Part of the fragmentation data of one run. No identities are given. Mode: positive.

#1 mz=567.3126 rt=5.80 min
507.261 <1000>
447.252 <719>
508.269 <664>
240.884 <563>
448.254 <516>
114.127 <492>
158.964 <469>
336.110 <461>
461.241 <461>
275.056 <453>
100.119 <445>
205.010 <445>
311.237 <438>
356.015 <438>
205.121 <422>
307.177 <414>
162.941 <406>
175.142 <406>

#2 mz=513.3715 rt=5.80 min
511.290 <1000>
345.236 <652>
373.228 <393>
429.297 <339>
430.306 <252>
284.882 <224>
497.333 <195>
208.113 <188>
349.225 <188>
153.090 <182>
178.085 <179>
329.198 <176>
431.298 <176>
495.346 <176>
240.918 <166>
415.138 <160>
197.078 <156>
129.058 <153>

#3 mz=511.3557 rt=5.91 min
345.241 <1000>
373.279 <882>
381.161 <717>
239.136 <647>
327.226 <647>
188.916 <600>
387.136 <588>
398.163 <565>
228.037 <553>
265.110 <553>
446.196 <553>
509.177 <541>
315.174 <529>
371.267 <529>
192.906 <518>
211.205 <518>
267.116 <518>
370.282 <518>

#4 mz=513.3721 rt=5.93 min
511.344 <1000>
345.241 <838>
511.373 <666>
335.388 <604>
277.109 <585>
433.189 <585>
419.114 <540>
485.330 <532>
189.089 <496>
317.238 <496>
346.247 <477>
374.900 <450>
233.933 <432>
251.122 <423>
209.114 <405>
381.884 <405>
205.150 <396>
411.279 <396>

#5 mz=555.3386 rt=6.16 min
289.151 <1000>
233.089 <246>
290.154 <142>
307.163 <94>
177.027 <40>

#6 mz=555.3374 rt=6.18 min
289.152 <1000>
290.156 <191>
233.088 <184>
307.162 <63>
177.028 <60>
291.157 <53>
251.104 <40>

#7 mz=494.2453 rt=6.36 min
434.206 <1000>
436.203 <466>
435.207 <340>
374.182 <177>
338.208 <177>
437.211 <112>
376.180 <102>
398.235 <96>
210.183 <77>
413.226 <75>
375.177 <71>
220.931 <68>
279.079 <65>
399.238 <60>
133.097 <56>
339.203 <56>
357.240 <55>
145.026 <52>

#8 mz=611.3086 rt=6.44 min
567.304 <1000>
549.287 <855>
466.222 <759>
539.262 <607>
550.287 <572>
568.297 <572>
538.257 <531>
579.264 <476>
203.060 <441>
111.044 <427>
465.251 <427>
553.180 <379>
105.068 <372>
504.264 <372>
214.997 <359>
363.202 <359>
387.204 <359>
401.207 <359>

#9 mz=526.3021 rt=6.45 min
133.102 <1000>
163.071 <844>
177.123 <780>
407.253 <688>
272.176 <660>
333.180 <624>
523.283 <615>
161.064 <596>
352.200 <596>
226.948 <569>
121.104 <551>
263.199 <551>
210.128 <541>
392.880 <541>
449.280 <532>
107.081 <523>
257.147 <523>
242.122 <514>

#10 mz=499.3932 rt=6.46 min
347.262 <1000>
313.253 <529>
209.109 <384>
481.366 <315>
409.285 <249>
328.229 <232>
350.905 <225>
294.165 <215>
329.239 <215>
97.104 <201>
465.862 <201>
111.080 <197>
194.939 <194>
107.970 <190>
415.318 <190>
451.046 <187>
410.292 <183>
483.185 <183>

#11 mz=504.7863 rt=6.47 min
388.851 <1000>
365.301 <944>
320.865 <931>
360.896 <931>
502.238 <903>
175.153 <847>
392.892 <833>
101.060 <805>
425.840 <750>
303.149 <736>
386.692 <736>
432.929 <736>
252.092 <708>
357.159 <681>
133.080 <666>
484.323 <666>
315.130 <653>
335.316 <653>

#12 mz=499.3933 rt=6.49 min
347.250 <1000>
158.956 <544>
328.226 <497>
497.347 <482>
209.114 <456>
222.043 <352>
140.143 <337>
314.271 <327>
215.137 <316>
236.139 <306>
282.272 <306>
329.246 <306>
236.913 <301>
290.069 <269>
361.134 <259>
410.308 <259>
131.065 <254>
313.242 <244>

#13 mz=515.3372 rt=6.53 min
513.361 <1000>
512.412 <985>
288.985 <926>
185.036 <867>
278.177 <867>
361.254 <779>
205.055 <765>
121.102 <750>
260.076 <750>
335.118 <750>
473.269 <735>
204.051 <720>
343.108 <720>
326.906 <691>
225.096 <676>
226.960 <661>
245.038 <661>
283.158 <661>

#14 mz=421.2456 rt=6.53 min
321.143 <1000>
221.058 <522>
146.981 <496>
323.153 <245>
61.046 <195>
120.964 <189>
257.122 <186>
274.185 <186>
139.071 <180>
203.040 <180>
302.195 <171>
292.913 <165>
319.151 <165>
161.094 <162>
265.129 <162>
148.928 <159>
355.250 <150>
373.252 <145>

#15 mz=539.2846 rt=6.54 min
200.960 <1000>
261.039 <563>
164.083 <548>
449.178 <508>
422.789 <500>
442.534 <468>
148.928 <452>
317.209 <452>
355.114 <421>
370.972 <413>
405.159 <405>
115.109 <397>
480.471 <389>
511.263 <373>
339.116 <349>
447.265 <349>
374.168 <341>
456.369 <341>

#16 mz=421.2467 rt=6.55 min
146.980 <1000>
321.141 <669>
221.052 <638>
322.147 <428>
203.044 <291>
141.088 <195>
351.183 <171>
195.096 <150>
277.079 <138>
241.173 <136>
157.108 <133>
419.232 <129>
347.208 <126>
204.147 <121>
393.198 <121>
179.115 <117>
369.201 <112>
237.115 <107>

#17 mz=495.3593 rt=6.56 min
327.228 <1000>
411.291 <843>
191.105 <698>
355.226 <584>
429.184 <343>
477.337 <337>
218.127 <325>
353.305 <319>
392.173 <295>
357.232 <289>
411.356 <289>
161.089 <283>
205.124 <271>
365.164 <271>
356.214 <265>
393.265 <259>
405.355 <259>
328.232 <247>

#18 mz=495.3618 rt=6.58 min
327.230 <1000>
411.290 <837>
355.227 <288>
412.280 <275>
335.865 <241>
458.415 <237>
338.024 <210>
365.164 <207>
407.191 <203>
189.091 <197>
475.366 <197>
493.307 <186>
374.899 <183>
96.994 <180>
217.111 <180>
413.278 <180>
493.261 <180>
313.270 <176>

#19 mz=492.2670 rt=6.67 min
396.246 <1000>
432.228 <985>
327.228 <811>
419.183 <633>
383.147 <515>
200.082 <510>
437.178 <485>
411.274 <444>
137.132 <373>
433.228 <352>
325.045 <337>
378.226 <337>
184.060 <332>
439.200 <332>
147.083 <311>
438.187 <306>
489.306 <301>
357.222 <296>

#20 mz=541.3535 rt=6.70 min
424.477 <1000>
278.158 <800>
140.959 <788>
481.313 <775>
383.149 <762>
317.181 <750>
200.954 <738>
250.161 <738>
104.988 <725>
385.057 <725>
159.009 <688>
222.933 <675>
498.146 <650>
539.411 <638>
258.899 <625>
380.291 <625>
107.964 <600>
464.255 <600>

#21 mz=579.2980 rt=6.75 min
309.113 <1000>
327.123 <453>
310.118 <256>
328.127 <102>
311.115 <55>
311.144 <50>
287.093 <42>

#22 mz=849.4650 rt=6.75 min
309.114 <1000>
327.124 <332>
310.118 <170>
328.128 <46>

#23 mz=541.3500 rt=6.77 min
270.314 <1000>
271.169 <294>
169.098 <274>
117.067 <250>
129.068 <231>
235.148 <193>
271.316 <163>
141.067 <162>
155.080 <159>
261.163 <157>
145.067 <153>
109.098 <151>
159.118 <141>
143.085 <139>
315.164 <136>
315.124 <120>
135.114 <118>
256.159 <118>

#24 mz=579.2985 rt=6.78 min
309.115 <1000>
327.124 <549>
310.120 <242>
328.126 <81>
311.128 <68>
315.139 <60>
301.137 <58>
293.135 <53>
270.317 <51>
577.240 <43>

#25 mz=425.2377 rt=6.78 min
309.113 <1000>
327.121 <508>
143.082 <327>
310.117 <242>
425.237 <208>
140.141 <202>
133.104 <194>
157.104 <184>
237.098 <184>
235.144 <173>
273.121 <173>
105.068 <167>
423.251 <162>
315.130 <157>
155.083 <155>
142.074 <144>
255.099 <143>
253.110 <138>

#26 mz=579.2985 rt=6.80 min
309.111 <1000>
327.123 <320>
310.116 <216>
315.126 <146>
329.118 <146>
135.114 <140>
293.128 <140>
393.115 <131>
220.928 <129>
317.102 <129>
292.088 <125>
312.139 <123>
199.142 <121>
316.089 <121>
445.166 <117>
256.117 <115>
404.421 <115>
119.084 <111>

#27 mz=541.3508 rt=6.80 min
506.306 <1000>
479.352 <907>
404.485 <872>
123.041 <860>
271.833 <814>
247.151 <756>
130.072 <721>
203.102 <709>
98.065 <697>
339.149 <697>
406.846 <686>
288.917 <674>
395.297 <674>
225.092 <663>
249.179 <651>
157.100 <616>
174.037 <605>
539.337 <593>

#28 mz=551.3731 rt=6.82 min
549.230 <1000>
201.161 <475>
216.997 <468>
214.909 <433>
231.091 <433>
151.143 <426>
257.114 <426>
532.163 <426>
350.065 <411>
508.799 <404>
209.107 <390>
300.909 <376>
305.915 <369>
371.159 <369>
323.213 <362>
221.112 <355>
512.262 <355>
315.126 <340>

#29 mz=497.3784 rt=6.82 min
495.338 <1000>
345.238 <557>
329.243 <260>
315.128 <224>
236.156 <192>
411.276 <192>
346.240 <189>
333.254 <177>
178.907 <174>
226.947 <171>
495.124 <171>
456.839 <162>
327.224 <156>
328.227 <153>
281.125 <150>
160.922 <144>
420.218 <144>
158.964 <141>

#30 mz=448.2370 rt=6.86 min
341.237 <1000>
387.873 <919>
359.184 <904>
376.196 <904>
419.179 <904>
363.174 <855>
387.321 <855>
139.040 <839>
303.151 <839>
338.233 <823>
411.222 <823>
446.230 <775>
203.071 <742>
316.124 <742>
113.047 <726>
223.085 <726>
364.186 <709>
377.201 <709>

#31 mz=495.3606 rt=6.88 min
345.245 <1000>
273.234 <409>
327.233 <326>
277.266 <274>
270.118 <252>
477.236 <243>
425.015 <235>
321.878 <217>
493.353 <217>
434.285 <213>
493.305 <213>
260.918 <204>
298.926 <204>
341.209 <196>
220.930 <191>
433.331 <191>
437.184 <191>
453.300 <187>

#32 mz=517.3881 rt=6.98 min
99.006 <1000>
111.046 <865>
266.902 <837>
455.120 <797>
173.078 <784>
178.168 <756>
275.188 <703>
276.196 <703>
315.150 <675>
321.207 <675>
138.103 <648>
158.962 <621>
431.175 <621>
234.994 <608>
423.830 <608>
137.095 <594>
337.191 <594>
476.180 <594>

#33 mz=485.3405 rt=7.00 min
262.918 <1000>
203.031 <890>
416.198 <605>
440.197 <605>
161.132 <551>
293.189 <551>
204.030 <541>
194.930 <523>
375.188 <523>
483.314 <496>
269.918 <486>
351.132 <477>
148.120 <468>
428.731 <468>
434.221 <459>
440.001 <459>
445.314 <459>
331.152 <450>

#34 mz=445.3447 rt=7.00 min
163.038 <1000>
135.046 <513>
191.106 <477>
137.059 <465>
207.061 <357>
205.120 <340>
177.091 <318>
217.117 <308>
217.084 <255>
163.077 <246>
189.089 <236>
175.076 <217>
259.167 <214>
181.049 <195>
221.077 <195>
177.058 <188>
231.129 <186>
149.056 <176>

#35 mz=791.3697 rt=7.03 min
789.336 <1000>
226.945 <531>
107.968 <291>
495.341 <287>
191.010 <268>
288.924 <256>
348.136 <240>
341.241 <220>
644.933 <213>
214.968 <205>
463.325 <205>
764.220 <205>
244.058 <197>
249.183 <185>
158.963 <177>
200.947 <169>
427.228 <169>
643.034 <169>

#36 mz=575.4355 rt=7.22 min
288.932 <1000>
295.214 <806>
226.955 <778>
106.951 <764>
394.160 <722>
404.212 <722>
292.284 <680>
392.147 <667>
356.186 <639>
304.929 <625>
306.948 <625>
349.167 <625>
171.086 <597>
247.056 <597>
496.346 <597>
305.249 <583>
391.300 <583>
567.522 <556>

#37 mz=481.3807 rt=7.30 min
463.358 <1000>
329.244 <624>
313.245 <468>
343.196 <462>
398.305 <457>
226.958 <387>
297.180 <370>
314.250 <370>
421.123 <330>
387.170 <312>
409.153 <312>
149.094 <306>
361.195 <306>
341.239 <301>
360.171 <283>
167.170 <277>
245.184 <272>
417.231 <272>

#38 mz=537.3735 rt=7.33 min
401.270 <1000>
535.417 <845>
217.155 <800>
137.135 <744>
401.216 <734>
191.106 <722>
142.925 <689>
349.219 <667>
313.256 <633>
187.149 <622>
535.364 <622>
109.100 <611>
183.980 <611>
294.893 <611>
158.965 <578>
177.121 <578>
200.953 <578>
209.924 <567>

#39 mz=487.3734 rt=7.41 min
334.806 <1000>
140.955 <955>
271.861 <940>
215.077 <910>
140.139 <881>
286.175 <881>
485.374 <881>
113.058 <865>
341.291 <851>
344.205 <835>
266.091 <806>
347.276 <776>
401.161 <731>
200.952 <716>
381.182 <716>
252.083 <701>
485.253 <657>
374.871 <627>

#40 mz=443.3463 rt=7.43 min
196.049 <1000>
220.941 <1000>
123.112 <971>
399.265 <971>
260.928 <896>
375.044 <896>
107.085 <851>
264.926 <836>
249.153 <806>
269.082 <776>
303.183 <776>
129.029 <731>
257.225 <731>
423.191 <687>
266.893 <642>
317.203 <642>
367.169 <642>
320.886 <627>

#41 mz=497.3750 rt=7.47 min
345.240 <1000>
347.203 <230>
346.239 <219>
479.342 <186>
246.925 <119>
233.094 <116>
438.259 <116>
481.364 <114>
220.924 <112>
247.131 <112>
361.839 <109>
158.965 <105>
329.103 <105>
342.774 <105>
355.253 <105>
371.361 <105>
248.168 <102>
494.566 <102>

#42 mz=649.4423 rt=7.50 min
347.194 <1000>
348.202 <291>
323.197 <257>
376.904 <206>
158.963 <189>
346.198 <175>
477.154 <167>
239.999 <161>
282.279 <155>
457.166 <155>
260.883 <153>
175.952 <150>
207.113 <150>
477.367 <150>
290.165 <147>
444.170 <147>
647.463 <144>
295.153 <141>

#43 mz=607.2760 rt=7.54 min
200.953 <1000>
519.241 <798>
323.189 <728>
403.142 <553>
194.936 <518>
184.074 <491>
394.867 <482>
245.054 <474>
483.045 <474>
232.165 <456>
336.220 <456>
317.175 <439>
579.250 <439>
226.963 <421>
530.211 <421>
277.136 <404>
323.243 <404>
328.207 <395>

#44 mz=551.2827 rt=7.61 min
533.251 <1000>
549.374 <835>
523.362 <789>
547.958 <743>
289.923 <605>
298.068 <569>
222.185 <541>
495.244 <541>
292.913 <514>
477.247 <514>
535.244 <514>
219.098 <468>
355.298 <468>
474.217 <468>
273.167 <459>
523.270 <459>
549.294 <459>
269.114 <450>

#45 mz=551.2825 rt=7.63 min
533.241 <1000>
342.178 <318>
524.273 <318>
282.130 <309>
523.266 <301>
385.265 <292>
158.964 <275>
270.260 <275>
452.370 <275>
200.949 <270>
523.236 <270>
495.277 <262>
216.068 <258>
534.264 <249>
463.211 <245>
262.919 <240>
536.248 <240>
240.192 <232>

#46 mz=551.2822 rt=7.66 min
549.247 <1000>
521.258 <294>
210.920 <151>
433.213 <126>
537.839 <124>
513.349 <119>
322.927 <110>
137.062 <108>
198.993 <106>
521.222 <104>
534.268 <103>
115.962 <97>
136.903 <92>
139.007 <92>
548.223 <90>
489.314 <88>
523.248 <88>
336.931 <86>

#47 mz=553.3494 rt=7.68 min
550.248 <1000>
551.256 <840>
522.266 <613>
121.062 <538>
369.257 <504>
525.273 <504>
123.046 <496>
158.964 <487>
273.115 <487>
112.034 <479>
523.272 <479>
223.026 <445>
350.946 <445>
171.083 <437>
245.073 <437>
194.936 <429>
506.223 <429>
173.130 <412>

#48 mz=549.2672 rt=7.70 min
521.258 <1000>
323.934 <474>
262.918 <434>
400.894 <411>
439.076 <387>
155.042 <370>
343.234 <347>
243.950 <335>
143.083 <324>
350.894 <324>
399.218 <312>
523.257 <306>
547.448 <306>
485.367 <301>
533.310 <301>
547.495 <301>
220.936 <289>
365.197 <289>

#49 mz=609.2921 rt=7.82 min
591.259 <1000>
560.245 <790>
550.237 <745>
200.948 <692>
592.264 <669>
559.242 <640>
531.250 <579>
226.948 <534>
483.494 <489>
522.261 <451>
430.917 <429>
407.184 <421>
548.335 <414>
374.121 <406>
385.200 <399>
477.173 <391>
268.937 <383>
227.953 <369>

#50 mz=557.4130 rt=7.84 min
525.368 <1000>
527.381 <559>
526.363 <422>
528.379 <360>
135.049 <341>
256.141 <318>
264.915 <275>
287.198 <265>
249.117 <261>
449.117 <261>
477.286 <261>
220.931 <256>
380.286 <251>
434.875 <242>
354.975 <237>
554.273 <232>
292.221 <227>
283.114 <223>

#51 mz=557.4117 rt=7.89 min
525.370 <1000>
527.389 <268>
346.190 <238>
278.125 <212>
407.279 <199>
200.951 <192>
555.282 <185>
231.099 <182>
288.925 <176>
358.251 <176>
445.293 <176>
528.388 <176>
261.134 <172>
526.498 <166>
258.068 <162>
537.247 <162>
310.017 <156>
161.021 <152>

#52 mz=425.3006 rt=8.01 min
382.305 <1000>
119.017 <760>
116.907 <580>
381.278 <580>
127.114 <570>
128.961 <570>
239.170 <570>
288.837 <560>
167.101 <540>
224.133 <540>
233.115 <520>
301.138 <520>
225.906 <510>
137.132 <500>
238.106 <490>
229.031 <480>
353.156 <450>
404.303 <430>

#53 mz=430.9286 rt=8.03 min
226.950 <1000>
158.961 <979>
390.162 <298>
429.315 <294>
362.246 <239>
345.238 <221>
244.960 <214>
123.116 <197>
161.122 <194>
429.407 <190>
236.901 <187>
429.233 <177>
408.206 <166>
373.281 <163>
384.210 <159>
428.286 <159>
230.038 <156>
134.996 <152>

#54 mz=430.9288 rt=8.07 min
226.949 <1000>
158.965 <569>
169.121 <183>
226.146 <175>
429.261 <165>
428.300 <162>
373.305 <159>
277.027 <154>
198.949 <149>
280.890 <149>
231.029 <146>
301.156 <146>
295.156 <141>
299.139 <141>
372.177 <141>
388.152 <141>
189.025 <138>
226.999 <136>

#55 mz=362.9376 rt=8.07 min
158.962 <1000>
111.080 <202>
333.260 <190>
173.073 <177>
361.248 <174>
90.977 <168>
273.145 <165>
285.091 <162>
323.252 <159>
251.173 <153>
226.953 <150>
319.220 <147>
361.217 <144>
183.176 <141>
127.072 <131>
338.941 <122>
158.995 <113>
317.210 <113>

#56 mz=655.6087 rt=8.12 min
339.285 <1000>
340.287 <279>
165.087 <143>
416.827 <133>
502.330 <131>
590.544 <131>
367.187 <127>
338.101 <125>
339.897 <116>
233.151 <110>
200.947 <108>
314.225 <108>
463.269 <106>
365.214 <102>
158.974 <96>
167.989 <96>
226.951 <96>
339.240 <94>

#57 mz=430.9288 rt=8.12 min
158.964 <1000>
159.964 <250>
178.949 <218>
227.176 <215>
137.134 <209>
271.240 <193>
232.025 <174>
233.045 <174>
175.192 <171>
226.879 <168>
229.015 <168>
325.264 <168>
429.306 <161>
226.943 <152>
295.196 <142>
301.131 <139>
311.289 <136>
181.096 <133>

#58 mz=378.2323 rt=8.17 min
182.098 <1000>
105.070 <512>
183.101 <378>
196.108 <264>
166.079 <159>
169.099 <152>
321.162 <149>
103.057 <140>
108.906 <140>
258.120 <138>
313.208 <138>
170.094 <136>
181.095 <133>
53.952 <131>
231.170 <131>
362.196 <128>
273.150 <119>
274.151 <117>

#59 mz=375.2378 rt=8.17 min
182.096 <1000>
105.069 <428>
177.105 <270>
362.191 <227>
181.082 <219>
274.164 <205>
163.145 <194>
166.069 <194>
196.125 <191>
313.187 <187>
197.121 <180>
373.251 <180>
167.091 <176>
363.192 <169>
141.062 <166>
357.228 <155>
120.082 <151>
273.167 <144>

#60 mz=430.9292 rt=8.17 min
226.950 <1000>
158.966 <372>
363.226 <232>
317.100 <197>
428.312 <170>
389.166 <154>
259.247 <147>
227.010 <131>
159.961 <128>
204.977 <128>
391.172 <119>
393.158 <106>
140.963 <103>
319.093 <103>
293.171 <101>
412.935 <101>
282.725 <99>
292.915 <96>

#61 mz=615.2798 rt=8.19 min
539.244 <1000>
540.249 <426>
541.248 <121>
542.230 <45>

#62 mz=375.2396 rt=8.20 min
105.070 <1000>
182.094 <611>
362.189 <565>
197.116 <389>
103.051 <238>
141.052 <222>
196.111 <222>
105.097 <185>
348.181 <182>
140.962 <164>
272.153 <154>
363.190 <154>
211.003 <151>
118.062 <142>
356.192 <136>
258.122 <133>
107.017 <130>
142.997 <130>

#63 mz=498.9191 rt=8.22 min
226.949 <1000>
158.963 <254>
389.106 <112>
159.957 <105>
364.223 <103>
459.265 <101>
497.332 <99>
305.283 <97>
363.908 <95>
396.747 <95>
228.954 <89>
433.360 <85>
227.960 <83>
294.938 <81>
363.234 <81>
482.420 <81>
227.002 <78>
416.178 <78>

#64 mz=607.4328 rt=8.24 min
200.952 <1000>
226.952 <275>
135.008 <245>
296.171 <222>
376.229 <212>
334.230 <199>
515.334 <199>
418.323 <189>
321.188 <182>
402.236 <182>
452.885 <182>
468.278 <182>
496.827 <179>
478.418 <176>
241.110 <172>
361.205 <172>
501.362 <172>
605.377 <172>

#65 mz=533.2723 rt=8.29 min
515.242 <1000>
516.252 <493>
500.222 <166>
506.266 <165>
517.254 <118>
504.227 <99>
371.237 <78>
531.273 <78>
255.112 <77>
288.143 <74>
230.923 <69>
505.265 <69>
249.114 <68>
513.223 <68>
162.109 <67>
279.231 <64>
235.182 <63>
471.271 <63>

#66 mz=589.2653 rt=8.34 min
587.228 <1000>
546.257 <135>
301.215 <128>
511.209 <123>
527.217 <112>
313.199 <111>
545.785 <94>
575.522 <87>
544.245 <86>
507.289 <85>
485.253 <83>
544.182 <80>
545.292 <78>
529.234 <76>
302.214 <73>
174.952 <71>
317.936 <71>
528.203 <71>

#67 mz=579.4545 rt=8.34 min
301.208 <1000>
302.210 <181>
367.328 <176>
330.214 <165>
121.106 <162>
242.933 <160>
361.020 <156>
211.136 <149>
355.220 <144>
143.080 <140>
113.062 <137>
236.127 <133>
215.090 <130>
367.285 <124>
135.005 <121>
210.137 <121>
422.187 <121>
511.290 <119>

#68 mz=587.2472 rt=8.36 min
226.946 <1000>
527.217 <884>
381.301 <747>
544.239 <727>
529.221 <684>
545.267 <684>
543.252 <631>
527.246 <600>
483.224 <568>
485.435 <547>
511.196 <547>
585.183 <547>
268.941 <537>
527.185 <495>
513.234 <474>
528.246 <474>
405.039 <463>
130.953 <453>

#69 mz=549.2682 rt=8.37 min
503.246 <1000>
476.210 <800>
521.251 <627>
477.241 <513>
504.253 <473>
522.249 <420>
411.162 <393>
140.950 <380>
493.279 <373>
539.531 <373>
215.143 <367>
478.220 <367>
152.055 <360>
474.209 <340>
520.244 <340>
277.169 <333>
477.208 <333>
435.188 <327>

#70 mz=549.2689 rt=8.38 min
199.132 <1000>
503.244 <811>
521.260 <767>
504.245 <733>
522.266 <678>
547.430 <644>
377.236 <633>
286.849 <600>
523.279 <589>
403.088 <555>
477.238 <555>
280.173 <544>
503.006 <533>
111.044 <500>
262.925 <500>
505.280 <500>
478.236 <489>
547.318 <489>

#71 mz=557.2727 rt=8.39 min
555.363 <1000>
200.943 <983>
539.246 <983>
292.172 <918>
416.191 <901>
216.934 <885>
148.080 <852>
312.043 <836>
407.287 <819>
201.162 <803>
515.265 <803>
555.266 <803>
282.949 <787>
511.257 <787>
220.933 <770>
510.173 <770>
243.189 <754>
226.940 <738>

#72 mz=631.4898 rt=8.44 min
327.225 <1000>
328.232 <236>
226.948 <216>
111.119 <114>
237.134 <114>
350.215 <112>
349.273 <103>
158.961 <95>
211.156 <94>
297.063 <91>
518.276 <91>
193.122 <89>
143.108 <87>
248.251 <87>
323.192 <87>
265.282 <86>
326.651 <84>
540.224 <84>

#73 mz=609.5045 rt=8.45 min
327.224 <1000>
200.951 <175>
328.228 <174>
607.416 <135>
221.969 <74>
508.271 <73>
607.490 <66>
329.231 <60>
475.164 <60>
212.106 <58>
606.465 <58>
441.263 <57>
202.961 <56>
264.194 <55>
474.262 <55>
515.354 <54>
226.946 <53>
310.304 <50>

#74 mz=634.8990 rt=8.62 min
226.950 <1000>
158.963 <220>
362.933 <108>
227.962 <106>
120.060 <93>
263.128 <88>
430.878 <87>
277.171 <84>
608.071 <82>
631.427 <82>
328.922 <76>
282.096 <72>
296.083 <72>
196.967 <69>
294.937 <68>
475.408 <68>
430.911 <66>
483.207 <66>

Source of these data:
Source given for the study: Scleractinia
Instrument: maXis
Preparation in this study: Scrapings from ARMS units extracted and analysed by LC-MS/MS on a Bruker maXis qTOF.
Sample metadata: material: ARMS unit scrapings; method: maXis qTOF LC-MS; setting: coral reef with pH gradient, Papua New Guinea
Title: Papua New Guinea pH gradient ARMS
